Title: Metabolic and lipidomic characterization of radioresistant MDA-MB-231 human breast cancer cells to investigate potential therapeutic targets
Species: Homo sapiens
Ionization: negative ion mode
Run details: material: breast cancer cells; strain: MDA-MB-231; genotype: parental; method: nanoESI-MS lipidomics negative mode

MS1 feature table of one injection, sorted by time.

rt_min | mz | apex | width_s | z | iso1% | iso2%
0.69 | 510.0 | 3.0e3 | 6 | - | - | -
0.69 | 809.8 | 3.0e3 | 14 | - | - | -
0.69 | 640.1 | 2.9e3 | 10 | - | - | -
0.69 | 556.5 | 2.8e3 | 2 | - | - | -
0.69 | 1064.4 | 2.3e3 | 8 | - | - | -
0.69 | 580.7 | 2.1e3 | 2 | - | - | -
0.69 | 666.2 | 2.0e3 | 7 | - | - | -
0.69 | 791.0 | 1.9e3 | 3 | - | - | -
0.69 | 509.1 | 4.3e3 | 4 | - | - | -
0.69 | 511.1 | 4.2e3 | 7 | - | - | -
0.69 | 614.1 | 3.8e3 | 11 | - | - | -
0.69 | 808.4 | 3.7e3 | 10 | - | - | -
0.69 | 590.1 | 3.5e3 | 7 | - | - | -
0.69 | 512.2 | 2.5e3 | 8 | - | - | -
0.70 | 582.5 | 4.0e3 | 2 | - | - | -
0.70 | 833.6 | 2.5e3 | 7 | - | - | -
0.70 | 812.5 | 2.3e3 | 7 | - | - | -
0.70 | 749.6 | 2.2e3 | 3 | - | - | -
0.70 | 766.5 | 2.0e3 | 4 | - | - | -
0.70 | 817.8 | 1.9e3 | 2 | - | - | -
0.70 | 592.1 | 5.0e3 | 6 | - | - | -
0.70 | 568.2 | 5.0e3 | 8 | - | - | -
0.70 | 775.6 | 2.9e3 | 4 | - | - | -
0.70 | 1012.5 | 1.9e3 | 19 | - | - | -
0.70 | 863.6 | 4.9e3 | 4 | - | - | -
0.70 | 596.4 | 4.4e3 | 1 | - | - | -
0.70 | 539.3 | 3.8e3 | 2 | - | - | -
0.70 | 836.6 | 3.1e3 | 4 | - | - | -
0.70 | 809.6 | 2.8e3 | 6 | - | - | -
0.70 | 533.2 | 2.2e3 | 2 | - | - | -
0.70 | 751.6 | 1.9e3 | 7 | - | - | -
0.70 | 577.8 | 3.7e3 | 4 | - | - | -
0.70 | 580.2 | 3.4e3 | 10 | - | - | -
0.70 | 784.8 | 3.2e3 | 6 | - | - | -
0.70 | 600.2 | 2.5e3 | 10 | - | - | -
0.70 | 633.1 | 2.4e3 | 9 | - | - | -
0.70 | 745.7 | 2.1e3 | 3 | - | - | -
0.70 | 1066.4 | 2.0e3 | 4 | - | - | -
0.70 | 911.6 | 1.8e3 | 6 | - | - | -
0.70 | 748.6 | 4.3e3 | 7 | - | - | -
0.70 | 591.1 | 2.8e3 | 10 | - | - | -
0.70 | 552.1 | 2.7e3 | 4 | - | - | -
0.70 | 634.9 | 2.1e3 | 7 | - | - | -
0.70 | 640.3 | 2.0e3 | 3 | - | - | -
0.70 | 774.5 | 1.9e3 | 3 | - | - | -
0.71 | 606.9 | 4.4e3 | 11 | - | - | -
0.71 | 560.0 | 3.6e3 | 12 | - | - | -
0.71 | 607.6 | 3.1e3 | 5 | - | - | -
0.71 | 861.6 | 2.9e3 | 1 | - | - | -
0.71 | 776.5 | 2.4e3 | 7 | - | - | -
0.71 | 783.7 | 2.2e3 | 3 | - | - | -
0.71 | 807.4 | 4.0e3 | 4 | - | - | -
0.71 | 533.1 | 2.4e3 | 8 | - | - | -
0.71 | 539.7 | 1.9e3 | 1 | - | - | -
0.71 | 789.8 | 3.1e3 | 4 | - | - | -
0.71 | 1041.0 | 2.3e3 | 10 | - | - | -
0.71 | 719.8 | 1.9e3 | 2 | 1 | 74 | -
0.71 | 857.6 | 1.9e3 | 8 | - | - | -
0.71 | 835.5 | 4.8e3 | 6 | - | - | -
0.71 | 538.2 | 4.5e3 | 12 | - | - | -
0.71 | 592.3 | 3.7e3 | 2 | - | - | -
0.71 | 566.8 | 3.5e3 | 3 | - | - | -
0.71 | 579.1 | 2.4e3 | 7 | - | - | -
0.71 | 805.4 | 2.3e3 | 4 | - | - | -
0.71 | 579.2 | 2.1e3 | 3 | - | - | -
0.71 | 859.6 | 2.1e3 | 3 | - | - | -
0.71 | 1062.9 | 1.8e3 | 4 | - | - | -
0.72 | 558.3 | 4.2e3 | 4 | - | - | -
0.72 | 583.7 | 4.1e3 | 4 | - | - | -
0.72 | 557.0 | 4.0e3 | 11 | - | - | -
0.72 | 1040.5 | 3.0e3 | 8 | - | - | -
0.72 | 886.8 | 4.1e3 | 2 | - | - | -
0.72 | 818.5 | 4.1e3 | 2 | - | - | -
0.72 | 863.7 | 4.0e3 | 3 | - | - | -
0.72 | 758.1 | 3.4e3 | 13 | - | - | -
0.72 | 834.5 | 2.5e3 | 8 | - | - | -
0.72 | 580.4 | 2.5e3 | 2 | - | - | -
0.72 | 595.8 | 3.5e3 | 2 | - | - | -
0.72 | 831.7 | 2.7e3 | 12 | - | - | -
0.72 | 1088.8 | 1.9e3 | 3 | 1 | 80 | -
0.72 | 597.3 | 3.6e3 | 8 | - | - | -
0.72 | 580.2 | 3.4e3 | 11 | - | - | -
0.72 | 821.5 | 2.0e3 | 12 | - | - | -
0.72 | 510.2 | 3.1e3 | 6 | - | - | -
0.72 | 883.6 | 2.4e3 | 8 | - | - | -
0.72 | 556.4 | 2.4e3 | 2 | - | - | -
0.72 | 777.5 | 2.4e3 | 10 | - | - | -
0.72 | 1067.6 | 2.2e3 | 14 | - | - | -
0.72 | 716.6 | 2.1e3 | 5 | - | - | -
0.73 | 761.8 | 3.9e3 | 5 | - | - | -
0.73 | 613.5 | 3.2e3 | 6 | - | - | -
0.73 | 606.4 | 3.1e3 | 8 | - | - | -
0.73 | 792.5 | 2.3e3 | 2 | 1 | 58 | -
0.73 | 791.4 | 2.3e3 | 2 | - | - | -
0.73 | 575.4 | 2.0e3 | 7 | - | - | -
0.73 | 807.0 | 3.2e3 | 10 | - | - | -
0.73 | 836.8 | 3.0e3 | 1 | 1 | 84 | -
0.73 | 750.5 | 2.4e3 | 2 | - | - | -
0.73 | 1038.7 | 2.2e3 | 17 | - | - | -
0.73 | 619.2 | 2.0e3 | 5 | - | - | -
0.73 | 773.6 | 1.9e3 | 6 | - | - | -
0.73 | 484.2 | 1.9e3 | 6 | - | - | -
0.73 | 807.6 | 4.6e3 | 15 | - | - | -
0.73 | 550.1 | 3.4e3 | 6 | - | - | -
0.73 | 567.4 | 3.1e3 | 4 | - | - | -
0.73 | 1062.5 | 2.5e3 | 6 | - | - | -
0.73 | 783.8 | 2.5e3 | 4 | - | - | -
0.73 | 806.1 | 2.0e3 | 5 | - | - | -
0.73 | 641.0 | 1.9e3 | 17 | - | - | -
0.73 | 886.6 | 4.9e3 | 6 | - | - | -
0.73 | 534.3 | 4.1e3 | 4 | - | - | -
0.73 | 642.0 | 2.4e3 | 8 | - | - | -
0.73 | 507.0 | 2.3e3 | 8 | - | - | -
0.73 | 718.3 | 2.1e3 | 1 | - | - | -
0.73 | 618.5 | 2.0e3 | 3 | - | - | -
0.73 | 1060.5 | 1.8e3 | 17 | - | - | -
0.73 | 790.4 | 3.9e3 | 4 | - | - | -
0.73 | 587.9 | 3.7e3 | 3 | - | - | -
0.73 | 590.2 | 3.7e3 | 3 | - | - | -
0.73 | 861.5 | 3.3e3 | 2 | - | - | -
0.73 | 632.2 | 2.5e3 | 3 | - | - | -
0.73 | 722.6 | 2.1e3 | 3 | - | - | -
0.74 | 612.5 | 3.8e3 | 1 | - | - | -
0.74 | 1066.6 | 2.3e3 | 6 | - | - | -
0.74 | 718.6 | 3.6e3 | 9 | - | - | -
0.74 | 784.6 | 3.2e3 | 1 | - | - | -
0.74 | 806.7 | 2.6e3 | 6 | - | - | -
0.74 | 591.8 | 2.5e3 | 3 | - | - | -
0.74 | 1041.4 | 2.4e3 | 5 | 1 | 74 | -
0.74 | 746.6 | 2.3e3 | 6 | - | - | -
0.74 | 812.5 | 2.0e3 | 6 | 1 | 61 | -
0.74 | 884.7 | 1.9e3 | 4 | - | - | -
0.74 | 612.4 | 4.8e3 | 26 | - | - | -
0.74 | 807.3 | 3.5e3 | 1 | - | - | -
0.74 | 567.6 | 3.3e3 | 5 | - | - | -
0.74 | 551.1 | 3.3e3 | 12 | - | - | -
0.74 | 600.2 | 3.1e3 | 8 | - | - | -
0.74 | 776.8 | 2.3e3 | 1 | - | - | -
0.74 | 804.5 | 2.1e3 | 5 | - | - | -
0.74 | 1014.4 | 1.9e3 | 6 | - | - | -
0.74 | 607.0 | 4.4e3 | 9 | - | - | -
0.74 | 758.7 | 3.2e3 | 9 | - | - | -
0.74 | 540.2 | 3.2e3 | 7 | - | - | -
0.74 | 666.2 | 2.6e3 | 3 | - | - | -
0.74 | 593.0 | 2.4e3 | 3 | - | - | -
0.75 | 509.4 | 4.3e3 | 2 | - | - | -
0.75 | 618.1 | 3.5e3 | 9 | - | - | -
0.75 | 626.2 | 2.7e3 | 13 | - | - | -
0.75 | 510.5 | 2.6e3 | 1 | - | - | -
0.75 | 834.1 | 2.1e3 | 2 | - | - | -
0.75 | 766.5 | 1.9e3 | 6 | 1 | 60 | -
0.75 | 836.6 | 3.8e3 | 7 | - | - | -
0.75 | 819.4 | 2.9e3 | 9 | - | - | -
0.75 | 533.9 | 2.7e3 | 5 | - | - | -
0.75 | 1060.0 | 2.1e3 | 1 | - | - | -
0.75 | 819.4 | 2.8e3 | 3 | - | - | -
0.75 | 719.6 | 2.3e3 | 2 | - | - | -
0.75 | 1012.6 | 1.9e3 | 5 | - | - | -
0.75 | 582.2 | 4.5e3 | 10 | - | - | -
0.75 | 511.1 | 4.4e3 | 5 | - | - | -
0.75 | 588.9 | 3.2e3 | 14 | - | - | -
0.75 | 550.4 | 3.0e3 | 5 | - | - | -
0.75 | 834.5 | 2.6e3 | 7 | - | - | -
0.75 | 585.6 | 5.0e3 | 1 | - | - | -
0.75 | 588.2 | 3.8e3 | 13 | - | - | -
0.75 | 590.1 | 3.4e3 | 7 | - | - | -
0.75 | 597.2 | 3.0e3 | 9 | - | - | -
0.75 | 630.5 | 2.2e3 | 8 | - | - | -
0.75 | 1063.7 | 2.0e3 | 10 | - | - | -
0.76 | 818.4 | 4.3e3 | 5 | - | - | -
0.76 | 808.1 | 3.5e3 | 3 | - | - | -
0.76 | 864.6 | 3.1e3 | 4 | - | - | -
0.76 | 575.8 | 3.1e3 | 6 | - | - | -
0.76 | 552.3 | 2.9e3 | 10 | - | - | -
0.76 | 836.3 | 2.6e3 | 3 | - | - | -
0.76 | 791.5 | 2.4e3 | 8 | - | - | -
0.76 | 911.7 | 2.1e3 | 2 | - | - | -
0.76 | 1065.3 | 1.9e3 | 1 | - | - | -
0.76 | 845.5 | 1.9e3 | 2 | - | - | -
0.76 | 1088.7 | 1.8e3 | 5 | - | - | -
0.76 | 808.5 | 3.4e3 | 7 | - | - | -
0.76 | 775.7 | 2.8e3 | 4 | - | - | -
0.76 | 774.6 | 2.6e3 | 4 | - | - | -
0.76 | 533.2 | 2.6e3 | 9 | - | - | -
0.76 | 888.4 | 1.9e3 | 2 | - | - | -
0.76 | 722.5 | 1.9e3 | 6 | - | - | -
0.76 | 598.2 | 2.7e3 | 7 | - | - | -
0.76 | 859.6 | 2.6e3 | 2 | - | - | -
0.76 | 889.6 | 2.4e3 | 6 | - | - | -
0.76 | 776.6 | 2.3e3 | 9 | - | - | -
0.76 | 747.1 | 2.1e3 | 1 | - | - | -
0.76 | 844.4 | 2.0e3 | 6 | - | - | -
0.76 | 862.6 | 1.9e3 | 6 | - | - | -
0.76 | 587.5 | 4.4e3 | 1 | - | - | -
0.76 | 616.3 | 4.2e3 | 1 | - | - | -
0.76 | 594.8 | 4.1e3 | 2 | - | - | -
0.76 | 588.6 | 3.2e3 | 10 | - | - | -
0.76 | 622.1 | 2.2e3 | 10 | - | - | -
0.76 | 835.0 | 2.1e3 | 2 | - | - | -
0.76 | 820.5 | 1.8e3 | 4 | 1 | 65 | -
0.76 | 593.6 | 4.2e3 | 1 | - | - | -
0.76 | 569.1 | 2.7e3 | 6 | - | - | -
0.76 | 632.2 | 2.6e3 | 12 | - | - | -
0.76 | 806.6 | 2.6e3 | 9 | - | - | -
0.76 | 635.0 | 2.1e3 | 16 | - | - | -
0.76 | 832.7 | 2.1e3 | 7 | - | - | -
0.77 | 580.4 | 3.1e3 | 2 | - | - | -
0.77 | 833.6 | 2.4e3 | 9 | - | - | -
0.77 | 575.5 | 2.0e3 | 5 | - | - | -
0.77 | 509.4 | 3.8e3 | 1 | - | - | -
0.77 | 576.1 | 3.6e3 | 14 | - | - | -
0.77 | 577.8 | 3.4e3 | 3 | - | - | -
0.77 | 606.2 | 2.5e3 | 4 | - | - | -
0.77 | 639.4 | 2.0e3 | 2 | - | - | -
0.77 | 616.1 | 5.0e3 | 7 | - | - | -
0.77 | 632.1 | 2.8e3 | 7 | - | - | -
0.77 | 838.6 | 2.3e3 | 6 | - | - | -
0.77 | 791.5 | 2.0e3 | 6 | - | - | -
0.77 | 666.3 | 2.0e3 | 1 | - | - | -
0.77 | 548.1 | 1.9e3 | 5 | - | - | -
0.77 | 761.5 | 4.0e3 | 3 | - | - | -
0.77 | 611.6 | 3.8e3 | 8 | - | - | -
0.77 | 588.9 | 3.6e3 | 18 | - | - | -
0.77 | 1066.2 | 2.4e3 | 1 | - | - | -
0.77 | 757.5 | 2.3e3 | 2 | - | - | -
0.77 | 550.8 | 2.3e3 | 5 | - | - | -
0.77 | 551.9 | 2.3e3 | 3 | - | - | -
0.77 | 810.3 | 2.2e3 | 1 | 1 | 75 | -
0.77 | 633.3 | 2.0e3 | 2 | - | - | -
0.77 | 620.0 | 2.0e3 | 3 | - | - | -
0.78 | 613.0 | 4.4e3 | 15 | - | - | -
0.78 | 508.8 | 4.3e3 | 2 | - | - | -
0.78 | 538.7 | 3.2e3 | 1 | - | - | -
0.78 | 861.6 | 2.8e3 | 3 | - | - | -
0.78 | 875.6 | 1.9e3 | 1 | - | - | -
0.78 | 718.3 | 1.8e3 | 1 | - | - | -
0.78 | 567.1 | 4.0e3 | 6 | - | - | -
0.78 | 861.6 | 3.5e3 | 4 | - | - | -
0.78 | 607.7 | 3.1e3 | 1 | - | - | -
0.78 | 591.1 | 2.6e3 | 5 | - | - | -
0.78 | 804.6 | 2.4e3 | 4 | - | - | -
0.78 | 508.1 | 1.8e3 | 9 | - | - | -
0.78 | 592.1 | 4.2e3 | 9 | - | - | -
0.78 | 613.6 | 3.3e3 | 8 | - | - | -
0.78 | 596.3 | 4.9e3 | 3 | - | - | -
0.78 | 539.2 | 4.5e3 | 3 | - | - | -
0.78 | 559.5 | 3.6e3 | 2 | - | - | -
0.78 | 805.5 | 3.5e3 | 7 | - | - | -
0.78 | 558.2 | 3.3e3 | 4 | - | - | -
0.78 | 591.7 | 3.2e3 | 3 | - | - | -
0.78 | 540.2 | 3.1e3 | 6 | - | - | -
0.78 | 534.2 | 3.0e3 | 5 | - | - | -
0.78 | 551.5 | 2.6e3 | 4 | - | - | -
0.78 | 784.5 | 2.4e3 | 3 | - | - | -
0.78 | 600.4 | 2.4e3 | 5 | - | - | -
0.78 | 642.2 | 2.1e3 | 8 | - | - | -
0.78 | 1014.5 | 2.1e3 | 5 | 1 | 57 | -
0.78 | 807.5 | 4.3e3 | 2 | - | - | -
0.78 | 758.2 | 3.4e3 | 13 | - | - | -
0.78 | 783.8 | 2.6e3 | 3 | - | - | -
0.78 | 510.5 | 2.4e3 | 1 | - | - | -
0.78 | 622.2 | 2.2e3 | 7 | - | - | -
0.78 | 814.5 | 2.1e3 | 4 | - | - | -
0.78 | 623.0 | 1.9e3 | 3 | - | - | -
0.79 | 609.8 | 4.8e3 | 9 | - | - | -
0.79 | 887.6 | 4.8e3 | 2 | - | - | -
0.79 | 746.5 | 1.9e3 | 9 | - | - | -
0.79 | 607.1 | 4.5e3 | 1 | - | - | -
0.79 | 808.8 | 3.5e3 | 14 | - | - | -
0.79 | 749.7 | 2.4e3 | 3 | - | - | -
0.79 | 1040.0 | 2.1e3 | 5 | 1 | 94 | -
0.79 | 599.5 | 2.0e3 | 5 | - | - | -
0.79 | 512.3 | 2.0e3 | 5 | - | - | -
0.79 | 549.1 | 2.4e3 | 18 | - | - | -
0.79 | 744.6 | 1.9e3 | 10 | - | - | -
0.79 | 790.5 | 3.9e3 | 6 | - | - | -
0.79 | 776.6 | 2.8e3 | 4 | 1 | 60 | -
0.79 | 533.1 | 2.5e3 | 7 | - | - | -
0.79 | 1067.5 | 2.4e3 | 2 | - | - | -
0.79 | 614.5 | 2.3e3 | 5 | - | - | -
0.79 | 810.8 | 2.2e3 | 7 | - | - | -
0.79 | 631.1 | 2.1e3 | 6 | - | - | -
0.79 | 624.2 | 1.8e3 | 6 | - | - | -
0.79 | 578.2 | 4.5e3 | 8 | - | - | -
0.79 | 863.7 | 4.4e3 | 4 | - | - | -
0.79 | 556.6 | 3.0e3 | 5 | - | - | -
0.79 | 1040.6 | 2.5e3 | 4 | - | - | -
0.79 | 762.4 | 2.3e3 | 9 | 1 | 49 | -
0.79 | 1064.5 | 2.2e3 | 8 | - | - | -
0.79 | 749.5 | 2.2e3 | 6 | - | - | -
0.79 | 816.4 | 2.1e3 | 5 | 1 | 68 | -
0.80 | 643.1 | 1.8e3 | 8 | - | - | -
0.80 | 583.5 | 4.5e3 | 6 | - | - | -
0.80 | 613.0 | 3.6e3 | 17 | - | - | -
0.80 | 835.3 | 3.5e3 | 1 | - | - | -
0.80 | 889.7 | 2.3e3 | 6 | - | - | -
0.80 | 1037.4 | 2.1e3 | 2 | - | - | -
0.80 | 539.6 | 3.4e3 | 1 | - | - | -
0.80 | 599.8 | 2.8e3 | 7 | - | - | -
0.80 | 834.4 | 2.8e3 | 4 | - | - | -
0.80 | 510.1 | 2.6e3 | 9 | - | - | -
0.80 | 1063.7 | 2.3e3 | 4 | - | - | -
0.80 | 831.4 | 2.2e3 | 10 | - | - | -
0.80 | 507.1 | 2.2e3 | 5 | - | - | -
0.81 | 510.4 | 2.2e3 | 1 | - | - | -
0.81 | 812.5 | 2.0e3 | 7 | - | - | -
0.81 | 589.4 | 2.0e3 | 1 | - | - | -
0.81 | 773.6 | 1.9e3 | 5 | - | - | -
0.81 | 807.7 | 5.0e3 | 11 | - | - | -
0.81 | 835.6 | 5.0e3 | 5 | - | - | -
0.81 | 759.6 | 4.7e3 | 7 | - | - | -
0.81 | 832.5 | 2.3e3 | 6 | - | - | -
0.81 | 716.6 | 2.1e3 | 2 | - | - | -
0.81 | 888.6 | 3.5e3 | 4 | - | - | -
0.81 | 764.5 | 2.0e3 | 5 | - | - | -
0.81 | 766.5 | 2.0e3 | 7 | - | - | -
0.81 | 550.1 | 3.6e3 | 11 | - | - | -
0.81 | 587.6 | 3.2e3 | 2 | - | - | -
0.81 | 593.2 | 3.0e3 | 8 | - | - | -
0.81 | 578.8 | 2.3e3 | 3 | - | - | -
0.81 | 833.7 | 2.3e3 | 9 | - | - | -
0.81 | 758.7 | 2.1e3 | 1 | - | - | -
0.81 | 600.1 | 2.1e3 | 4 | - | - | -
0.81 | 560.1 | 3.6e3 | 11 | - | - | -
0.81 | 597.9 | 2.5e3 | 14 | - | - | -
0.81 | 624.1 | 2.4e3 | 2 | - | - | -
0.81 | 639.5 | 1.8e3 | 7 | - | - | -
0.82 | 640.0 | 2.9e3 | 10 | - | - | -
0.82 | 861.6 | 2.8e3 | 2 | - | - | -
0.82 | 569.2 | 2.5e3 | 9 | - | - | -
0.82 | 512.1 | 2.5e3 | 10 | - | - | -
0.82 | 508.3 | 2.2e3 | 9 | - | - | -
0.82 | 792.4 | 2.0e3 | 8 | - | - | -
0.82 | 1065.7 | 2.0e3 | 7 | 1 | 95 | -
0.82 | 830.9 | 1.8e3 | 8 | - | - | -
0.82 | 789.3 | 4.3e3 | 10 | - | - | -
0.82 | 560.4 | 3.3e3 | 4 | - | - | -
0.82 | 1068.4 | 2.2e3 | 6 | - | - | -
0.82 | 1066.0 | 2.1e3 | 12 | - | - | -
0.82 | 635.2 | 2.1e3 | 2 | - | - | -
0.82 | 548.2 | 1.9e3 | 6 | - | - | -
0.82 | 624.5 | 1.9e3 | 2 | - | - | -
0.82 | 588.0 | 4.6e3 | 6 | - | - | -
0.82 | 618.0 | 2.9e3 | 11 | - | - | -
0.82 | 837.0 | 2.2e3 | 1 | - | - | -
0.82 | 747.6 | 4.9e3 | 5 | - | - | -
0.82 | 789.7 | 3.9e3 | 3 | - | - | -
0.82 | 784.9 | 3.2e3 | 5 | - | - | -
0.82 | 758.6 | 2.8e3 | 2 | - | - | -
0.82 | 761.9 | 2.8e3 | 1 | - | - | -
0.83 | 511.0 | 4.5e3 | 9 | - | - | -
0.83 | 887.0 | 2.5e3 | 1 | - | - | -
0.83 | 1041.6 | 2.4e3 | 10 | - | - | -
0.83 | 579.4 | 2.4e3 | 3 | - | - | -
0.83 | 774.7 | 2.0e3 | 2 | - | - | -
0.83 | 913.6 | 1.9e3 | 5 | 1 | 75 | -
0.83 | 568.4 | 4.3e3 | 2 | - | - | -
0.83 | 785.4 | 4.2e3 | 1 | - | - | -
0.83 | 606.1 | 2.3e3 | 5 | - | - | -
0.83 | 816.4 | 2.0e3 | 8 | - | - | -
0.83 | 812.3 | 1.8e3 | 10 | - | - | -
0.83 | 612.3 | 4.4e3 | 7 | 1 | 60 | -
0.83 | 590.2 | 3.4e3 | 7 | - | - | -
0.83 | 1012.7 | 2.0e3 | 8 | - | - | -
0.83 | 757.5 | 2.0e3 | 3 | - | - | -
0.83 | 615.4 | 3.3e3 | 6 | - | - | -
0.83 | 591.2 | 2.8e3 | 8 | - | - | -
0.83 | 626.2 | 2.5e3 | 12 | - | - | -
0.84 | 591.0 | 3.6e3 | 2 | - | - | -
0.84 | 598.0 | 2.7e3 | 12 | - | - | -
0.84 | 783.6 | 2.5e3 | 5 | - | - | -
0.84 | 507.4 | 1.9e3 | 10 | - | - | -
0.84 | 604.9 | 1.8e3 | 3 | - | - | -
0.84 | 509.1 | 5.1e3 | 9 | - | - | -
0.84 | 578.2 | 4.6e3 | 3 | - | - | -
0.84 | 836.5 | 3.6e3 | 3 | - | - | -
0.84 | 540.2 | 3.3e3 | 4 | - | - | -
0.84 | 580.0 | 2.5e3 | 2 | - | - | -
0.84 | 549.7 | 2.0e3 | 2 | - | - | -
0.84 | 775.6 | 2.6e3 | 5 | - | - | -
0.84 | 883.6 | 2.4e3 | 5 | - | - | -
0.84 | 540.1 | 3.1e3 | 5 | - | - | -
0.84 | 613.9 | 2.9e3 | 3 | - | - | -
0.84 | 776.5 | 2.2e3 | 3 | - | - | -
0.84 | 637.1 | 2.0e3 | 8 | - | - | -
0.84 | 1042.9 | 2.0e3 | 2 | - | - | -
0.84 | 816.6 | 2.0e3 | 5 | - | - | -
0.84 | 1063.2 | 1.9e3 | 4 | - | - | -
0.84 | 539.2 | 4.0e3 | 1 | - | - | -
0.84 | 589.0 | 3.5e3 | 9 | - | - | -
0.84 | 607.5 | 2.8e3 | 1 | - | - | -
0.84 | 1013.6 | 2.2e3 | 12 | - | - | -
0.84 | 746.7 | 2.0e3 | 3 | - | - | -
0.84 | 764.4 | 1.9e3 | 6 | - | - | -
0.85 | 718.6 | 4.1e3 | 6 | - | - | -
0.85 | 580.2 | 3.6e3 | 13 | - | - | -
0.85 | 833.6 | 3.0e3 | 6 | - | - | -
0.85 | 766.6 | 2.0e3 | 6 | - | - | -
0.85 | 648.2 | 1.9e3 | 3 | - | - | -
0.85 | 600.5 | 1.9e3 | 3 | - | - | -
